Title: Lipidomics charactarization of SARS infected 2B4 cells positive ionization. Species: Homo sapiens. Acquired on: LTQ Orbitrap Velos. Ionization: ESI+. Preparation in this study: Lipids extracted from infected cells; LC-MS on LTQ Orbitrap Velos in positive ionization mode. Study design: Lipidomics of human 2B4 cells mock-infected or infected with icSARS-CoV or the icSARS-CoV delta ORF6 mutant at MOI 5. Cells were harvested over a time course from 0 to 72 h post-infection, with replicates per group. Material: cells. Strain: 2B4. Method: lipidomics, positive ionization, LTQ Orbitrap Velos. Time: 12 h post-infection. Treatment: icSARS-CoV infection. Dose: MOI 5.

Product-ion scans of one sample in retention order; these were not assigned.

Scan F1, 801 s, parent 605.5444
	304.254 = 100%
	265.197 = 72%
	587.339 = 40%
	352.193 = 35%
	588.338 = 30%
	267.196 = 26%
	302.203 = 19%
	321.263 = 16%
	247.186 = 15%
	531.525 = 14%
	575.353 = 14%
	589.373 = 8%
	549.479 = 8%
	341.223 = 8%
	596.890 = 8%
	559.240 = 8%
	494.292 = 7%
	249.242 = 6%
	577.238 = 6%
	545.304 = 5%
	135.042 = 5%
	570.392 = 5%
	578.410 = 5%
	151.116 = 4%
	507.425 = 4%
	137.145 = 4%
	532.515 = 4%
	266.286 = 4%

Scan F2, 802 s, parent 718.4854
	183.990 = 100%
	577.512 = 69%
	701.396 = 20%
	700.333 = 10%
	683.422 = 6%

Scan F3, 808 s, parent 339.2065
	283.161 = 100%
	295.188 = 19%
	321.235 = 17%
	239.123 = 14%
	277.190 = 9%
	303.242 = 6%
	279.177 = 5%
	269.136 = 4%

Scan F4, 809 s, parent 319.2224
	249.138 = 100%
	301.163 = 19%
	221.135 = 16%
	291.184 = 11%
	263.108 = 6%

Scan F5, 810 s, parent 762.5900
	184.019 = 100%
	577.519 = 56%
	185.012 = 30%
	745.510 = 12%
	186.006 = 11%
	744.400 = 7%
	621.629 = 3%
	727.464 = 3%
	719.552 = 3%

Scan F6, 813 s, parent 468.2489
	184.050 = 100%
	450.312 = 94%
	451.247 = 15%

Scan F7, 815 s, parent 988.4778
	928.652 = 100%
	971.697 = 95%
	493.249 = 67%
	519.270 = 64%
	803.361 = 54%
	971.064 = 21%
	737.392 = 12%
	953.608 = 6%
	927.817 = 6%
	911.760 = 5%
	569.417 = 4%
	926.627 = 4%
	235.098 = 3%

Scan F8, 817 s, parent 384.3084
	350.285 = 100%
	349.271 = 12%
	367.262 = 12%
	366.256 = 12%
	331.260 = 9%
	348.288 = 7%
	226.156 = 5%
	350.896 = 4%
	223.139 = 4%

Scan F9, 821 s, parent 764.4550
	729.367 = 100%
	271.010 = 48%
	747.479 = 26%
	156.963 = 22%
	704.477 = 15%
	385.012 = 13%
	623.509 = 7%
	687.379 = 5%
	499.246 = 5%
	229.071 = 4%
	403.207 = 3%

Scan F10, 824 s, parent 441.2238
	119.052 = 100%
	321.132 = 58%
	367.209 = 57%
	423.292 = 41%
	424.288 = 23%
	243.034 = 18%
	315.159 = 15%
	381.205 = 10%
	145.053 = 9%
	405.282 = 9%
	397.183 = 9%
	133.000 = 8%
	395.230 = 8%
	432.904 = 7%
	385.293 = 7%
	432.157 = 5%
	422.315 = 5%
	171.045 = 4%
	413.234 = 3%

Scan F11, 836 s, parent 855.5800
	837.597 = 100%
	838.550 = 94%
	795.575 = 87%
	794.604 = 28%
	793.597 = 4%
	839.322 = 3%
	291.186 = 3%

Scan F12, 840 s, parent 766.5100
	749.500 = 100%
	706.508 = 68%
	625.544 = 13%
	705.560 = 5%
	750.215 = 4%

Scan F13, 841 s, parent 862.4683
	827.451 = 100%
	677.625 = 6%
	845.503 = 6%
	844.493 = 5%

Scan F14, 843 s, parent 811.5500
	794.516 = 100%
	751.529 = 63%
	793.586 = 56%
	750.578 = 8%
	795.226 = 4%

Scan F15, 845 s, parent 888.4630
	493.270 = 100%
	777.434 = 74%
	703.400 = 44%
	737.392 = 25%
	871.445 = 12%
	569.313 = 9%
	419.224 = 9%
	493.928 = 4%
	736.742 = 4%
	870.488 = 3%

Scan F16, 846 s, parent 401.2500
	301.128 = 100%
	300.163 = 60%
	299.164 = 27%
	199.042 = 10%
	201.046 = 8%
	200.050 = 7%
	301.754 = 5%

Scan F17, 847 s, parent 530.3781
	132.059 = 100%
	389.245 = 50%
	513.305 = 42%
	512.304 = 40%
	521.255 = 25%
	500.850 = 22%
	495.315 = 16%
	522.107 = 13%
	259.084 = 12%
	459.389 = 11%
	387.145 = 8%
	474.296 = 7%
	494.344 = 6%
	484.244 = 6%
	460.345 = 6%
	486.436 = 6%
	336.234 = 6%
	380.245 = 5%
	388.321 = 5%
	292.149 = 5%
	424.239 = 4%
	404.284 = 4%
	511.353 = 4%
	485.406 = 4%
	503.257 = 4%
	437.100 = 3%
	335.142 = 3%
	415.391 = 3%

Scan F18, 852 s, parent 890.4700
	779.424 = 100%
	494.247 = 87%
	705.422 = 62%
	495.254 = 54%
	493.262 = 40%
	873.557 = 33%
	778.448 = 32%
	739.341 = 31%
	704.401 = 23%
	855.477 = 22%
	872.628 = 18%
	738.367 = 16%
	890.477 = 14%
	420.242 = 10%
	571.393 = 7%
	570.303 = 7%
	803.603 = 7%
	777.480 = 5%
	703.417 = 5%
	737.393 = 5%
	419.236 = 4%
	421.289 = 4%
	837.244 = 3%
	569.183 = 3%

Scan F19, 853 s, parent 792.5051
	749.558 = 100%
	651.587 = 18%
	607.607 = 10%
	184.029 = 4%
	705.589 = 3%
	750.253 = 3%

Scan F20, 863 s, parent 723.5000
	706.479 = 100%
	663.499 = 37%
	705.695 = 12%
	707.117 = 5%
	662.516 = 5%

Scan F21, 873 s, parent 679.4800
	662.455 = 100%
	661.563 = 48%
	619.466 = 13%
	663.115 = 5%
	618.486 = 3%

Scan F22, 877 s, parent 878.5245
	843.478 = 100%
	271.031 = 98%
	385.107 = 29%
	861.550 = 23%
	499.176 = 14%
	878.534 = 13%
	801.393 = 12%
	229.033 = 11%
	860.477 = 10%
	613.437 = 8%
	457.310 = 8%
	815.373 = 7%
	571.356 = 7%
	403.180 = 7%
	343.237 = 6%
	842.279 = 5%
	383.935 = 4%
	727.646 = 4%
	729.434 = 4%
	517.332 = 4%
	713.666 = 3%
	693.746 = 3%
	573.472 = 3%
	289.146 = 3%
	726.590 = 3%

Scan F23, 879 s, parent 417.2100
	119.035 = 100%
	120.033 = 76%
	399.260 = 33%
	297.097 = 27%
	347.190 = 26%
	361.157 = 26%
	121.045 = 23%
	296.091 = 18%
	371.285 = 9%
	279.076 = 8%
	335.279 = 8%
	127.003 = 8%
	401.014 = 6%
	270.244 = 6%
	157.111 = 6%
	132.997 = 6%
	295.125 = 5%
	381.229 = 5%
	278.092 = 5%
	389.333 = 5%
	400.292 = 4%
	281.106 = 4%
	357.241 = 4%
	127.962 = 4%
	373.180 = 4%
	319.298 = 3%
	91.059 = 3%
	134.001 = 3%

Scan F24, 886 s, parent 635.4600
	618.419 = 100%
	617.535 = 60%
	575.462 = 15%
	619.138 = 4%
	574.468 = 3%

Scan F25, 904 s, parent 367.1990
	297.143 = 100%
	331.224 = 62%
	349.283 = 39%
	348.304 = 31%
	350.281 = 9%
	339.205 = 6%
	367.203 = 5%
	311.168 = 5%

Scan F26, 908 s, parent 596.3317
	184.051 = 100%

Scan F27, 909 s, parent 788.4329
	753.373 = 100%
	677.371 = 34%
	183.988 = 22%
	603.533 = 13%
	419.198 = 9%
	754.009 = 4%
	393.190 = 4%
	619.310 = 4%

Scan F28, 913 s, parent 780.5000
	763.520 = 100%
	720.531 = 59%
	291.194 = 15%
	235.064 = 13%
	335.228 = 8%
	719.541 = 7%
	762.518 = 7%
	279.104 = 6%
	637.364 = 4%
	247.166 = 4%

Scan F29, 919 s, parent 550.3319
	533.323 = 100%
	541.542 = 59%
	507.325 = 39%
	265.117 = 18%
	532.368 = 14%
	506.297 = 6%
	409.340 = 3%

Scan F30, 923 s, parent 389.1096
	371.221 = 100%
	333.150 = 58%
	353.219 = 50%
	297.062 = 39%
	351.171 = 27%
	372.213 = 25%
	361.202 = 24%
	315.084 = 19%
	370.233 = 19%
	343.175 = 15%
	352.287 = 14%
	332.259 = 13%
	287.267 = 10%
	331.236 = 9%
	347.212 = 9%
	305.149 = 8%
	296.220 = 8%
	221.183 = 8%
	319.166 = 8%
	345.307 = 7%
	329.115 = 7%
	342.200 = 7%
	317.104 = 7%
	304.321 = 6%
	357.163 = 6%
	277.174 = 6%
	243.150 = 5%
	269.141 = 5%

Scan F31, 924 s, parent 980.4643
	493.283 = 100%
	777.426 = 75%
	795.400 = 55%
	511.241 = 42%
	963.510 = 21%
	962.544 = 21%
	227.058 = 12%
	945.662 = 10%
	737.334 = 7%

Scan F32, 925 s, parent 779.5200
	719.524 = 100%
	762.531 = 68%
	763.497 = 24%
	291.199 = 12%
	235.056 = 9%
	335.186 = 5%
	279.137 = 4%
	716.450 = 3%

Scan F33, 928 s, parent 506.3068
	489.336 = 100%
	488.419 = 13%
	265.141 = 8%
	407.174 = 6%

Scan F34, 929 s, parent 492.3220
	475.294 = 100%
	474.348 = 16%
	421.317 = 14%
	483.705 = 11%
	422.354 = 9%
	436.226 = 8%
	475.927 = 7%
	456.308 = 5%
	363.358 = 5%
	455.339 = 4%
	457.375 = 3%

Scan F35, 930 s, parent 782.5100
	765.547 = 100%
	723.547 = 63%
	764.478 = 27%
	747.460 = 16%
	722.575 = 15%
	691.364 = 14%
	599.541 = 13%
	291.209 = 12%
	292.196 = 12%
	183.992 = 11%
	235.065 = 11%
	627.555 = 10%
	782.509 = 8%
	635.279 = 7%
	641.579 = 7%
	335.248 = 5%
	279.122 = 5%
	236.077 = 5%
	336.317 = 5%
	709.378 = 4%
	293.261 = 4%
	638.415 = 4%
	280.113 = 4%
	721.625 = 4%
	639.449 = 4%
	247.166 = 3%

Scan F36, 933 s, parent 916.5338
	899.557 = 100%
	291.185 = 57%
	283.029 = 57%
	335.212 = 28%
	327.073 = 19%
	239.077 = 13%
	773.415 = 13%
	247.176 = 11%
	371.110 = 8%
	289.223 = 8%
	255.117 = 7%
	299.145 = 7%
	503.200 = 7%
	459.144 = 7%
	317.233 = 6%
	235.096 = 6%
	194.984 = 6%
	273.178 = 6%
	279.174 = 6%
	898.626 = 6%
	343.220 = 5%
	415.172 = 5%
	547.305 = 4%
	323.251 = 4%
	219.017 = 4%
	513.417 = 3%
	265.114 = 3%
	591.279 = 3%

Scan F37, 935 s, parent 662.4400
	617.420 = 100%
	551.314 = 40%
	291.162 = 20%
	491.261 = 19%
	645.406 = 16%
	335.186 = 14%
	550.322 = 13%
	618.371 = 7%
	205.021 = 6%
	644.445 = 5%
	573.347 = 4%
	177.028 = 4%
	529.344 = 4%
	247.136 = 3%
	419.386 = 3%
	235.023 = 3%

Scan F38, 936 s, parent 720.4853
	617.461 = 100%
	703.482 = 41%
	291.198 = 25%
	184.019 = 24%
	335.225 = 18%
	491.271 = 11%
	219.092 = 10%
	573.414 = 7%
	579.444 = 6%
	685.522 = 6%
	702.421 = 6%
	577.414 = 4%
	317.300 = 4%
	247.233 = 4%
	529.386 = 4%
	235.107 = 4%
	174.993 = 4%
	177.157 = 3%
	255.199 = 3%
	299.161 = 3%

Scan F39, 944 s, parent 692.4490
	675.442 = 100%
	291.204 = 22%
	235.069 = 15%
	335.225 = 13%
	632.477 = 12%
	549.271 = 9%
	279.098 = 8%
	247.167 = 5%
	676.090 = 4%
	191.045 = 4%
	323.125 = 4%
	317.228 = 3%

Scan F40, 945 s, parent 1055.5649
	554.280 = 100%
	502.299 = 69%
	413.240 = 47%
	361.225 = 26%

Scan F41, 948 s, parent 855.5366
	704.512 = 100%
	764.542 = 54%
	528.423 = 45%
	484.354 = 36%
	616.461 = 36%
	572.417 = 31%
	296.167 = 24%
	720.485 = 24%
	721.465 = 24%
	748.523 = 23%
	471.322 = 22%
	440.306 = 22%
	340.190 = 21%
	707.522 = 18%
	515.374 = 17%
	384.253 = 16%
	838.577 = 16%
	660.486 = 14%
	837.591 = 14%
	428.263 = 13%
	676.495 = 13%
	735.488 = 13%
	559.417 = 12%
	472.309 = 11%
	427.311 = 10%
	544.405 = 10%
	310.180 = 10%
	354.258 = 10%

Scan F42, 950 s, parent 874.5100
	857.540 = 100%
	291.207 = 46%
	285.036 = 38%
	335.340 = 24%
	689.674 = 20%
	856.569 = 14%
	329.141 = 14%
	247.152 = 14%
	731.384 = 13%
	241.079 = 11%
	283.043 = 11%
	292.174 = 9%
	284.067 = 8%
	235.190 = 7%
	273.242 = 7%
	299.213 = 6%
	196.970 = 6%
	317.303 = 6%
	336.296 = 6%
	417.195 = 5%
	255.168 = 5%
	373.229 = 5%
	289.303 = 4%
	549.350 = 4%
	839.462 = 4%
	279.125 = 4%
	293.264 = 4%
	209.135 = 4%

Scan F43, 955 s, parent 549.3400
	184.038 = 100%
	532.384 = 51%
	185.011 = 27%
	531.358 = 6%

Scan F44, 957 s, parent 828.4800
	811.466 = 100%
	291.171 = 70%
	283.020 = 64%
	335.195 = 34%
	327.075 = 21%
	685.322 = 19%
	247.140 = 17%
	239.066 = 14%
	194.942 = 13%
	317.195 = 10%
	371.072 = 10%
	235.073 = 9%
	299.132 = 9%
	812.416 = 8%
	415.185 = 7%
	279.104 = 7%
	255.110 = 7%
	289.196 = 7%
	273.163 = 7%
	459.193 = 7%
	810.617 = 6%
	343.168 = 6%
	503.251 = 5%
	423.341 = 4%
	379.235 = 4%
	323.116 = 3%
	629.556 = 3%
	175.046 = 3%

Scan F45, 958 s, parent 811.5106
	660.486 = 100%
	720.512 = 57%
	484.339 = 54%
	572.420 = 46%
	528.396 = 42%
	296.149 = 36%
	440.325 = 28%
	340.194 = 27%
	515.363 = 25%
	471.348 = 23%
	677.423 = 22%
	704.490 = 21%
	676.480 = 21%
	616.451 = 20%
	794.521 = 20%
	384.233 = 17%
	428.266 = 17%
	748.489 = 16%
	310.163 = 16%
	427.307 = 16%
	663.409 = 16%
	691.432 = 15%
	632.430 = 14%
	516.352 = 14%
	354.208 = 13%
	252.106 = 11%
	603.407 = 11%
	588.420 = 11%

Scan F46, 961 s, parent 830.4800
	813.478 = 100%
	812.489 = 65%
	291.169 = 64%
	285.028 = 41%
	335.235 = 35%
	283.078 = 26%
	292.187 = 21%
	247.147 = 20%
	687.337 = 17%
	329.070 = 15%
	284.043 = 13%
	336.245 = 12%
	235.044 = 9%
	299.119 = 9%
	241.016 = 9%
	317.243 = 8%
	327.087 = 8%
	197.045 = 8%
	686.360 = 8%
	279.159 = 7%
	814.512 = 7%
	373.145 = 6%
	255.176 = 6%
	238.979 = 6%
	195.019 = 6%
	289.283 = 5%
	417.099 = 5%
	273.241 = 5%

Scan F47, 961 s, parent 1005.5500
	778.448 = 100%
	820.523 = 73%
	988.636 = 63%
	494.259 = 38%
	536.325 = 25%
	777.399 = 23%
	987.788 = 20%
	493.324 = 20%
	819.587 = 16%
	535.449 = 15%
	969.553 = 13%
	251.129 = 11%
	970.658 = 11%
	528.289 = 10%
	779.916 = 10%
	882.660 = 9%
	987.023 = 7%
	397.248 = 6%
	387.378 = 6%
	959.576 = 5%
	792.513 = 5%
	503.240 = 4%
	946.588 = 4%
	362.233 = 4%
	745.612 = 4%
	594.255 = 4%
	975.487 = 4%
	961.539 = 4%

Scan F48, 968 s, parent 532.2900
	390.291 = 100%
	391.278 = 79%
	389.315 = 25%
	486.364 = 5%
	270.213 = 3%

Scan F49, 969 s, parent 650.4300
	632.487 = 100%
	633.464 = 70%
	292.225 = 38%
	506.299 = 30%
	291.231 = 30%
	235.093 = 29%
	336.257 = 23%
	236.113 = 17%
	335.228 = 16%
	279.123 = 13%
	507.294 = 12%
	505.295 = 11%
	280.148 = 9%
	191.064 = 8%
	293.220 = 8%
	323.148 = 6%
	248.199 = 6%
	324.175 = 6%
	631.865 = 6%
	247.196 = 6%
	337.266 = 6%
	209.102 = 5%
	165.048 = 5%
	147.036 = 5%
	318.257 = 5%
	255.138 = 4%
	237.126 = 4%
	192.093 = 4%

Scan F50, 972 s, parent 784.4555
	767.418 = 100%
	291.172 = 74%
	283.023 = 67%
	335.209 = 40%
	641.260 = 28%
	327.038 = 22%
	247.129 = 18%
	194.965 = 12%
	238.992 = 12%
	371.140 = 11%
	317.213 = 9%
	415.115 = 9%
	255.175 = 9%
	299.144 = 8%
	235.063 = 7%
	459.129 = 6%
	279.169 = 6%
	273.223 = 6%
	289.207 = 6%
	323.123 = 6%
	209.082 = 5%
	191.057 = 5%
	175.102 = 4%
	503.217 = 4%
	219.114 = 4%
	724.557 = 4%
	343.211 = 3%
	379.204 = 3%

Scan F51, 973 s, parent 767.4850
	616.469 = 100%
	528.392 = 52%
	676.483 = 51%
	440.330 = 48%
	296.158 = 47%
	484.371 = 46%
	471.317 = 36%
	340.194 = 31%
	750.513 = 29%
	384.260 = 24%
	633.393 = 22%
	427.316 = 21%
	660.515 = 21%
	572.431 = 21%
	515.384 = 20%
	472.307 = 19%
	310.183 = 19%
	559.375 = 18%
	632.436 = 18%
	704.466 = 18%
	619.378 = 17%
	588.455 = 15%
	252.113 = 14%
	647.396 = 14%
	239.104 = 13%
	428.275 = 13%
	283.127 = 12%
	441.316 = 12%
